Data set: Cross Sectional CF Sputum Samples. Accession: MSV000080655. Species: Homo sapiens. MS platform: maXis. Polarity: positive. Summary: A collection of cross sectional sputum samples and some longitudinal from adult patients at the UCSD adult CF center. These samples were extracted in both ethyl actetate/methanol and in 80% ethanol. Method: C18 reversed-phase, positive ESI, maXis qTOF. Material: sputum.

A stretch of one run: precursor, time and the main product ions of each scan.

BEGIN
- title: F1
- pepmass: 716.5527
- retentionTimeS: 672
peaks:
"184.0724","100"
"577.5173","17"
"393.9982","12"
"422.0545","11"
"293.1928","10"
"175.1475","10"
"292.1589","10"
"233.1530","10"
"213.2187","10"
"254.1333","10"
"325.2693","10"
"645.5443","9"
"185.0791","9"
"578.5210","9"
"338.2713","8"
"379.8126","8"
"96.9272","8"
"557.9822","8"
"655.4423","8"
"186.0676","8"
"289.9308","8"
"323.2897","8"
"530.4608","8"
"86.0944","8"
"173.1512","8"
"226.9600","8"
"90.9778","7"
"124.9952","7"
"152.0197","7"
"385.9351","7"
"432.3509","7"
"251.1474","7"
"363.2908","7"
"475.0071","7"
"135.1227","7"
"308.2913","7"
END

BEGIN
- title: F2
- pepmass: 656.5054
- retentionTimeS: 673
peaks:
"225.0763","100"
"207.0645","19"
"197.0743","19"
"226.0789","18"
"338.1433","15"
"226.9480","15"
"176.0681","15"
"134.0641","14"
"286.3102","14"
"460.3138","13"
"227.0828","13"
"653.5504","13"
"243.0790","12"
"151.0729","12"
"285.1375","12"
"90.9778","12"
"179.0735","12"
"327.3304","12"
"174.0312","11"
"427.0886","11"
"597.5260","11"
"133.0648","11"
"216.9240","11"
"544.3704","11"
"47.0452","10"
"208.0860","10"
"536.6091","10"
"373.1859","10"
"601.4389","10"
"185.0927","10"
"382.3000","10"
"161.0549","9"
"641.4961","9"
"173.0335","9"
"334.9632","9"
"158.9652","8"
END

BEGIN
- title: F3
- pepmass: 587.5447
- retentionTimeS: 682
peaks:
"587.5437","100"
"295.8980","15"
"233.0284","15"
"226.9478","14"
"80.0457","12"
"206.8974","12"
"571.0078","11"
"256.3085","11"
"265.1547","11"
"182.1241","11"
"532.4905","10"
"195.9684","10"
"379.1965","10"
"412.0351","10"
"509.2717","10"
"218.9134","9"
"283.8296","9"
"385.0721","8"
"397.9140","8"
"265.9451","8"
"472.3156","8"
"90.9796","8"
"531.2114","8"
"187.0992","7"
"284.2852","7"
"308.3084","7"
"210.0518","7"
"216.9121","7"
"244.0219","7"
"198.8620","7"
"131.0680","7"
"579.3462","7"
"324.9034","7"
"286.8955","7"
"292.1960","6"
"331.3237","6"
END

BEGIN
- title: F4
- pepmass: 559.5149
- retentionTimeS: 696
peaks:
"559.5143","100"
"281.1031","13"
"205.9890","11"
"397.2042","11"
"337.1529","11"
"134.0202","10"
"158.9675","10"
"270.0029","10"
"132.9614","10"
"206.8939","10"
"274.9710","10"
"226.9476","10"
"427.9757","10"
"214.0813","9"
"314.3305","9"
"208.8778","9"
"277.0417","9"
"290.9568","9"
"289.9269","9"
"117.0663","8"
"168.0386","8"
"513.4205","8"
"557.2303","8"
"211.0180","8"
"216.9266","8"
"353.1768","8"
"269.1706","8"
"355.9280","8"
"544.5117","8"
"307.1714","8"
"209.9912","8"
"371.2217","7"
"82.9455","7"
"245.0009","7"
"436.8591","7"
"210.2246","7"
END

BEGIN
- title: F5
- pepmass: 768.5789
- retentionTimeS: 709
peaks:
"184.0730","100"
"627.5314","20"
"341.3044","17"
"628.5302","13"
"146.9804","10"
"766.5507","10"
"164.0086","10"
"185.0768","10"
"709.4854","10"
"629.5446","8"
"627.5829","8"
"625.5029","8"
"178.8950","7"
"52.8997","6"
"131.0884","6"
"546.4941","6"
"195.1149","6"
"265.2451","6"
"699.9404","6"
"119.0838","6"
"401.1520","6"
"118.0686","6"
"267.2743","6"
"124.9996","6"
"766.5398","6"
"229.0157","6"
"282.2808","5"
"330.2736","5"
"582.4744","5"
"342.2934","5"
"111.1193","5"
"186.0862","5"
"451.3872","5"
"189.1112","5"
"482.3696","5"
"526.3335","5"
END

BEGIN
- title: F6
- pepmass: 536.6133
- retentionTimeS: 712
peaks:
"536.6077","100"
"279.1538","18"
"283.2739","15"
"228.2045","14"
"325.1653","14"
"282.3180","13"
"521.5430","13"
"131.0522","13"
"470.7577","12"
"534.2723","12"
"520.5719","11"
"196.0938","11"
"149.1366","11"
"214.0903","11"
"281.2951","10"
"300.2880","10"
"204.0594","9"
"282.2756","9"
"253.1834","9"
"533.5603","9"
"390.6985","9"
"258.7683","9"
"494.4605","9"
"296.3018","9"
"397.9143","9"
"284.3284","8"
"476.6809","8"
"337.2154","8"
"450.3369","8"
"135.0049","8"
"284.2687","8"
"415.2617","8"
"154.0709","8"
"476.1992","8"
"521.5067","8"
"211.1656","8"
END

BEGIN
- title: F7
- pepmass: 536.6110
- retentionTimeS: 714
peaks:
"536.6137","100"
"519.4330","12"
"249.1573","11"
"403.2090","10"
"257.0662","10"
"135.1270","10"
"104.0073","9"
"175.0156","9"
"206.8943","9"
"230.9782","9"
"270.3196","9"
"283.2769","9"
"489.4683","9"
"153.0852","9"
"158.9599","9"
"296.3012","9"
"282.2755","8"
"282.3174","8"
"361.2279","8"
"408.4189","8"
"465.9083","8"
"275.2675","8"
"344.9760","8"
"337.2731","8"
"270.2804","8"
"87.9747","7"
"263.9483","7"
"284.3364","7"
"401.2673","7"
"281.3296","7"
"214.1481","6"
"297.1745","6"
"308.3185","6"
"518.9484","6"
"254.2927","6"
"259.7088","6"
END

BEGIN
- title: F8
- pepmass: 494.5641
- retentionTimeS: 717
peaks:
"494.5652","100"
"270.3085","9"
"334.1664","7"
"97.0798","7"
"307.1213","7"
"483.5450","6"
"122.1007","6"
"243.0663","6"
"243.2833","6"
"362.7524","6"
"233.0255","6"
"251.0368","6"
"279.1269","6"
"302.2163","6"
"419.2244","6"
"367.2110","5"
"349.2057","5"
"288.2877","5"
"422.4052","5"
"394.3884","5"
"237.1552","5"
"242.2911","5"
"299.2241","5"
"184.1308","5"
"195.9739","5"
"309.1256","5"
"363.1612","5"
"376.3950","5"
"425.1880","5"
"492.2566","5"
"208.9152","4"
"241.2782","4"
"243.8355","4"
"162.0527","4"
"180.0242","4"
"191.1314","4"
END

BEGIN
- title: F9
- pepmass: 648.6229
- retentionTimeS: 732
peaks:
"264.2666","100"
"282.2764","32"
"147.0097","12"
"293.0246","12"
"467.9174","12"
"109.1039","12"
"216.9230","11"
"252.2724","11"
"265.2687","11"
"172.0013","11"
"284.9045","11"
"233.0348","10"
"454.8176","10"
"385.2423","10"
"475.2605","10"
"135.0030","10"
"311.3023","10"
"600.6469","10"
"158.9620","9"
"162.0420","9"
"206.2338","9"
"522.7034","9"
"569.2019","9"
"217.9254","9"
"611.4474","9"
"410.2277","9"
"178.0579","9"
"283.2824","8"
"365.9234","8"
"310.3491","8"
"343.2272","8"
"196.0233","8"
"253.2708","8"
"263.9476","8"
"443.3007","8"
"627.5524","8"
END

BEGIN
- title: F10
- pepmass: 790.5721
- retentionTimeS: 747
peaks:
"184.0735","100"
"731.4952","65"
"146.9820","35"
"216.9242","30"
"133.0970","15"
"788.5294","14"
"670.6042","13"
"788.6510","13"
"95.0847","13"
"124.0849","13"
"743.4997","13"
"185.0712","12"
"226.9482","12"
"362.9388","12"
"442.8136","12"
"93.0679","12"
"132.0875","11"
"113.1382","11"
"453.8414","11"
"732.5099","11"
"63.0715","11"
"585.5189","11"
"597.1329","11"
"603.5330","11"
"492.9107","11"
"293.1181","10"
"164.0023","10"
"293.9014","10"
"649.5045","10"
"506.2579","10"
"549.7999","10"
"172.9578","10"
"305.9330","10"
"373.2208","10"
"493.9042","10"
"508.3892","10"
END

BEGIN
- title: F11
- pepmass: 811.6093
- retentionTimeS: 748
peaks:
"184.0729","100"
"811.6066","23"
"207.9976","23"
"115.1132","13"
"625.4979","13"
"185.0739","12"
"264.2657","11"
"175.1503","11"
"86.0972","10"
"524.3710","10"
"71.0227","10"
"742.5282","10"
"107.0277","9"
"148.9887","9"
"183.8454","9"
"344.8699","9"
"173.1513","9"
"457.7246","9"
"631.4962","9"
"146.9778","8"
"272.1932","8"
"689.9538","8"
"132.9846","8"
"536.7938","8"
"758.5211","8"
"807.6106","8"
"231.0574","8"
"270.9888","8"
"470.3398","8"
"313.1974","8"
"745.6043","8"
"807.5632","8"
"224.1537","8"
"260.9541","8"
"562.0378","8"
"617.6652","8"
END

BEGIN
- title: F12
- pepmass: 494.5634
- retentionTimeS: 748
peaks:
"494.5641","100"
"270.3143","10"
"215.0655","8"
"191.0186","7"
"162.9979","7"
"149.0927","7"
"216.9236","7"
"232.0944","6"
"455.5230","6"
"283.1231","6"
"87.9748","6"
"492.5211","6"
"475.3052","6"
"160.1074","6"
"228.0359","6"
"242.2796","6"
"380.4204","5"
"195.9710","5"
"197.0718","5"
"284.1006","5"
"464.5493","5"
"82.9455","5"
"301.9812","5"
"380.0289","5"
"158.9624","5"
"238.1112","5"
"492.3005","5"
"310.8895","5"
"176.0666","5"
"331.8482","5"
"367.7711","5"
"425.2493","5"
"244.2826","4"
"148.9349","4"
"367.8664","4"
"226.9595","4"
END

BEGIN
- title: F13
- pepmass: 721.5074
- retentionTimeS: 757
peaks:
"184.0725","100"
"685.4280","18"
"721.4987","15"
"586.5125","13"
"311.2863","11"
"304.9877","10"
"325.0291","9"
"166.0682","9"
"359.2215","9"
"233.0286","9"
"237.2596","9"
"329.2358","9"
"92.8780","8"
"607.3964","8"
"317.3091","8"
"186.0703","8"
"265.2682","8"
"601.5221","8"
"478.8318","8"
"279.9449","8"
"439.9774","8"
"551.4275","7"
"578.5239","7"
"120.9700","7"
"350.2136","7"
"463.3084","7"
"703.4698","7"
"175.0306","7"
"185.0766","7"
"355.2276","7"
"127.1067","7"
"148.0341","7"
"283.2607","7"
"317.9611","7"
"439.2022","7"
"662.8120","7"
END

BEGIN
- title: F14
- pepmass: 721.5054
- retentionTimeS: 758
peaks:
"184.0719","100"
"685.4349","30"
"608.3972","22"
"495.2614","21"
"185.0773","21"
"663.4533","19"
"226.9527","19"
"607.3887","17"
"496.2715","16"
"551.3224","16"
"578.5812","16"
"578.5205","15"
"318.0708","13"
"111.1173","13"
"276.1725","13"
"315.1844","12"
"223.8976","12"
"45.9351","12"
"176.0695","11"
"219.0871","11"
"95.0826","11"
"266.2922","11"
"216.9239","11"
"516.3170","11"
"682.4722","11"
"200.1200","10"
"284.9091","10"
"521.0027","10"
"312.8275","10"
"678.4407","10"
"281.1201","10"
"246.1414","10"
"277.8135","10"
"301.1221","10"
"678.9638","10"
"449.1017","9"
END

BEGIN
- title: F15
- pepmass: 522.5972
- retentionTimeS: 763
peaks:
"522.5926","100"
"162.9933","16"
"265.2695","9"
"264.2691","8"
"428.1415","8"
"254.2921","8"
"520.5800","8"
"190.0204","8"
"255.0503","8"
"195.9744","8"
"504.4974","8"
"266.2862","7"
"85.1124","7"
"336.2310","7"
"169.1025","7"
"331.1146","7"
"352.8118","7"
"192.9098","7"
"282.3218","7"
"516.5392","7"
"270.9812","6"
"135.0097","6"
"138.9110","6"
"216.9165","6"
"134.0160","6"
"271.3315","6"
"168.0340","6"
"404.2449","6"
"481.2323","6"
"315.1920","6"
"230.9881","6"
"163.0314","6"
"241.0381","6"
"226.9458","5"
"236.2322","5"
"464.1652","5"
END

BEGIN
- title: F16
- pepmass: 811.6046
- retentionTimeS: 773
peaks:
"184.0725","100"
"185.0809","26"
"151.0962","18"
"152.0836","18"
"184.0997","18"
"226.9509","17"
"148.0878","14"
"207.9941","14"
"624.5027","13"
"515.0034","12"
"341.8453","11"
"744.4857","11"
"107.0605","11"
"749.5115","11"
"401.8816","10"
"755.7012","10"
"290.0593","10"
"138.9272","10"
"313.2710","10"
"608.0631","10"
"216.9532","9"
"566.7314","9"
"344.8622","9"
"602.5170","9"
"744.5480","9"
"149.0880","9"
"153.1371","9"
"629.5620","9"
"146.9814","9"
"150.0995","9"
"673.6030","9"
"756.5511","9"
"133.0900","8"
"753.6042","8"
"611.5325","8"
"279.1837","8"
END

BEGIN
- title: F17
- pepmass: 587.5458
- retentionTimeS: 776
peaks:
"587.5455","100"
"216.9193","27"
"259.0268","14"
"80.9516","14"
"135.0161","13"
"226.9555","13"
"270.9769","13"
"345.9217","13"
"545.2675","13"
"132.9842","13"
"168.9907","13"
"313.1471","13"
"122.0544","12"
"255.2335","12"
"323.1494","12"
"508.9973","12"
"584.5965","12"
"90.9776","11"
"261.0142","11"
"233.0158","11"
"496.8891","11"
"314.8651","11"
"325.0283","11"
"258.8061","10"
"288.2907","10"
"373.0429","10"
"204.9060","10"
"158.9648","10"
"162.9597","10"
"303.9464","10"
"310.8297","10"
"315.1131","10"
"372.9392","10"
"388.8607","10"
"459.3364","10"
"345.2380","9"
END

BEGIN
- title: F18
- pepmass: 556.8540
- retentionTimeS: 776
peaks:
"216.9225","100"
"554.5439","96"
"245.0536","78"
"226.9491","76"
"155.1012","70"
"253.8728","67"
"443.0255","60"
"124.0899","58"
"210.9744","58"
"233.0189","58"
"355.0169","58"
"340.3650","57"
"399.0641","57"
"493.9821","55"
"218.9195","54"
"228.9523","54"
"190.0334","53"
"252.9678","51"
"90.9795","50"
"345.1642","50"
"385.1573","50"
"464.5103","50"
"465.5220","50"
"508.5713","50"
"133.0851","50"
"352.8963","50"
"270.2803","49"
"253.1006","48"
"311.2904","48"
"176.0717","47"
"282.2773","47"
"175.0629","46"
"307.9380","46"
"354.9083","46"
"284.9186","45"
"322.1068","45"
END

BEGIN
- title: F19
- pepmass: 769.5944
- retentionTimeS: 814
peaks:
"184.0726","100"
"269.9051","14"
"175.0816","14"
"126.0576","14"
"613.3734","13"
"168.0852","13"
"210.1210","13"
"158.9350","13"
"653.6414","13"
"443.7128","12"
"656.6755","12"
"378.1599","12"
"759.3887","11"
"153.0559","10"
"410.8214","10"
"582.6846","10"
"120.0795","10"
"485.0940","10"
"129.0955","10"
"431.1114","10"
"538.8352","10"
"613.5851","10"
"242.1887","9"
"548.6996","9"
"593.7073","9"
"214.9112","9"
"573.3093","9"
"654.7905","9"
"185.0763","9"
"215.1415","9"
"518.2067","9"
"705.9706","8"
"582.6429","8"
"507.7074","8"
"606.6910","8"
"629.5599","8"
END

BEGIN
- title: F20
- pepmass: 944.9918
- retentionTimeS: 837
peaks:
"944.9905","100"
"176.0611","42"
"557.0089","42"
"217.0668","41"
"671.7347","40"
"713.8610","40"
"726.9009","40"
"386.1644","38"
"793.2996","37"
"751.6552","35"
"627.7726","35"
"811.6122","33"
"463.9020","30"
"785.8759","30"
"626.4882","30"
"337.0940","29"
"409.2908","29"
"630.6498","28"
"711.7805","28"
"839.7437","28"
"922.4196","28"
"860.4526","27"
"235.0960","27"
"591.7798","27"
"804.0355","27"
"467.3981","26"
"906.9623","26"
"216.0634","25"
"658.0283","25"
"796.7355","25"
"471.9345","24"
"867.9620","24"
"175.0312","24"
"827.4326","24"
"644.9578","22"
"663.7059","21"
END
